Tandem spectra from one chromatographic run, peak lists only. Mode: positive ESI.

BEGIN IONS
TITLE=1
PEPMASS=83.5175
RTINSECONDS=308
56.0503 999
71.6753 282
67.8142 207
55.8294 167
END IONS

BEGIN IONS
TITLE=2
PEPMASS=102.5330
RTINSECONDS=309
56.9655 999
79.0183 324
88.0235 172
70.0132 110
END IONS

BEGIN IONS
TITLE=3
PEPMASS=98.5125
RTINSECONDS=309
56.9655 999
END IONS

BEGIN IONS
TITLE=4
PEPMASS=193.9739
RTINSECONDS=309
135.0440 999
58.0658 249
107.0494 200
END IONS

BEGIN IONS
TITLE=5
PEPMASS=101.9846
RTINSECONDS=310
56.9655 999
79.0184 513
88.0235 270
70.0132 119
END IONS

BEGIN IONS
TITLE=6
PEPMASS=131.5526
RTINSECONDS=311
122.0194 999
99.0036 539
86.0969 524
97.0079 123
80.9932 44
78.9976 43
104.0089 42
END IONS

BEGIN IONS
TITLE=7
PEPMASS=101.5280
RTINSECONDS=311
56.9655 999
79.0184 505
70.0131 167
88.0236 160
END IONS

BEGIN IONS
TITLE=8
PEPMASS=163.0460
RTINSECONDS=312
140.0298 999
163.0458 557
139.9822 187
116.9665 84
122.0194 73
138.0341 72
80.9454 54
84.9604 47
105.0338 39
END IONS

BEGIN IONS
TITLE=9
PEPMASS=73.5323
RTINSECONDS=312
56.0502 999
57.0343 396
71.7287 152
71.8714 77
60.7636 67
END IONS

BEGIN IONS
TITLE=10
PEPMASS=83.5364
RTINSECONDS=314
56.0502 999
71.4340 562
51.9571 464
71.4308 414
73.5894 373
63.7595 370
END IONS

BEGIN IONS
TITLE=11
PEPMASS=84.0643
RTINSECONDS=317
56.0502 999
END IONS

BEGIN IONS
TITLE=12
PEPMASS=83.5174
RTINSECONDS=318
56.0502 999
57.5435 535
75.1526 442
END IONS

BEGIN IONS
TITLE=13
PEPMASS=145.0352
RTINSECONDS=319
122.0193 999
145.0351 163
97.0079 110
121.9662 72
78.9975 66
60.9871 45
104.0087 36
62.9297 31
END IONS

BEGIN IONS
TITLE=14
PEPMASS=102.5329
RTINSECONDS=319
56.9655 999
79.0183 389
88.0235 169
70.0131 115
END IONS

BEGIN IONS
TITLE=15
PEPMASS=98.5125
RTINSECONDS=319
56.9655 999
END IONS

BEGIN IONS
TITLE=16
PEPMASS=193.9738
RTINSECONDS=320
135.0440 999
58.0658 286
107.0493 185
END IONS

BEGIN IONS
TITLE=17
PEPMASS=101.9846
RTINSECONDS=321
56.9655 999
79.0184 467
88.0235 194
70.0131 133
END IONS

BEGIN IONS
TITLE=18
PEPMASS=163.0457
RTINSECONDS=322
140.0297 999
163.0456 531
139.9820 181
116.9662 89
138.0340 75
122.0194 68
80.9454 66
84.9601 62
105.0337 49
END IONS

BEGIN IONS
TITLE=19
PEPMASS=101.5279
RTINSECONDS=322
56.9655 999
79.0183 503
70.0131 168
88.0235 155
END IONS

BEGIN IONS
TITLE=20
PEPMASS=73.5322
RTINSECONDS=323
56.0502 999
57.0342 409
70.8405 343
70.8368 129
END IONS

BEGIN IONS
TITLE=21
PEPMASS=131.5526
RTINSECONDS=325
122.0193 999
86.0969 531
99.0036 519
97.0080 116
78.9974 57
80.9931 51
104.0088 43
60.9870 38
END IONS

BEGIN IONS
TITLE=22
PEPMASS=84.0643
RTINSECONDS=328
56.0502 999
70.9986 108
67.0548 45
60.0846 34
62.0435 31
END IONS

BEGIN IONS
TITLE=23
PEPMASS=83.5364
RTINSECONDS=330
56.0502 999
55.0550 116
71.8767 59
END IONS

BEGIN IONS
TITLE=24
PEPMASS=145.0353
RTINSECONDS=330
122.0193 999
145.0351 149
97.0079 110
121.9662 81
78.9975 57
104.0088 40
60.9872 39
62.9297 37
END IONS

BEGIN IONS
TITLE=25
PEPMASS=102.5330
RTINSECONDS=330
56.9655 999
79.0183 436
88.0236 246
70.0132 108
END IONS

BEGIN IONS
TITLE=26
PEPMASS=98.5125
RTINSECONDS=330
56.9655 999
70.0657 30
END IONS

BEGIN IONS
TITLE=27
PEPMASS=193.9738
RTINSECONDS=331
135.0440 999
58.0658 259
107.0493 186
56.9655 37
END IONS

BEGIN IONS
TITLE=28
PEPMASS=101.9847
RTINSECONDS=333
56.9655 999
79.0184 522
88.0235 214
70.0131 136
END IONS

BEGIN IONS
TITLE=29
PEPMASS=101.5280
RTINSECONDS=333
56.9655 999
79.0183 495
88.0235 164
70.0131 156
END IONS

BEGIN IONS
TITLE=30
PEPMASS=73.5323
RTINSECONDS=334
56.0502 999
57.0342 543
66.7042 84
65.9720 80
55.7887 76
END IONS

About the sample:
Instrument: Q Exactive Plus
Preparation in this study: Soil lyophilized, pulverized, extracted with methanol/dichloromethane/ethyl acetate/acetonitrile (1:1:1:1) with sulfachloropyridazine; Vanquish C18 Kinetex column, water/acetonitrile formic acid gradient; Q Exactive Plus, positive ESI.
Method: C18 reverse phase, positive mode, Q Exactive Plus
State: OK
Extract: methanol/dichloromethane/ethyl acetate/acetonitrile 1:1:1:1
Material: backyard soil
Setting: city: McLoud
Project: Universtiy of Oklahoma USA soils 2019
